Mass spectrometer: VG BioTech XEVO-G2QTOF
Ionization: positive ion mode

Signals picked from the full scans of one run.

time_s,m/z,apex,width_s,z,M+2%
74,173.959,1.1e2,5,-,-
82,393.982,1.6e2,16,-,-
89,201.957,3.4e2,16,-,-
135,120.080,2.6e2,3,-,-
162,163.040,4.8e2,7,-,-
170,692.199,6.5e1,3,-,-
170,448.121,1.1e2,1,-,-
184,355.102,2.2e2,3,-,-
185,163.039,1.1e3,3,-,-
185,164.038,2.0e2,2,-,-
185,409.021,1.3e2,2,-,-
185,559.113,5.4e2,3,-,-
185,763.134,1.9e2,4,-,-
263,133.099,1.0e2,5,-,-
305,608.156,8.7e1,3,-,-
305,609.152,5.8e1,3,-,-
307,527.205,2.0e2,4,-,-
307,527.188,2.0e2,3,-,-
318,494.193,4.6e1,7,-,-
320,511.195,1.8e2,6,-,-
333,528.194,1.0e2,4,-,-
335,545.186,1.2e2,5,-,-
351,1139.325,5.6e1,6,-,-
352,1039.395,2.0e2,6,-,-
352,1021.354,7.2e1,5,-,-
352,1021.395,1.6e2,5,-,-
353,483.199,1.3e3,4,1,-
353,529.206,1.0e3,6,1,5
353,1137.367,8.7e2,5,1,-
353,1138.358,5.1e2,5,-,-
353,1022.393,1.8e2,5,-,-
353,511.176,1.0e2,6,-,-
353,1138.416,6.8e1,6,-,-
353,1139.385,3.0e2,4,-,-
397,197.098,5.2e1,37,-,-
397,511.191,3.9e1,3,-,-
397,185.098,3.7e1,3,-,-
398,510.179,4.5e1,2,-,-
398,493.187,5.4e2,4,1,-
655,283.262,1.6e2,8,-,-
702,103.956,3.9e1,10,-,-
709,142.115,5.1e1,10,-,-
725,142.121,8.5e1,8,-,-
751,142.120,1.1e2,3,-,-
755,103.955,6.3e1,9,-,-
759,101.071,5.2e1,13,-,-
788,141.958,2.6e2,4,-,-
792,97.970,1.0e2,11,-,-
798,97.966,1.1e2,6,-,-
815,141.959,1.1e2,6,-,-
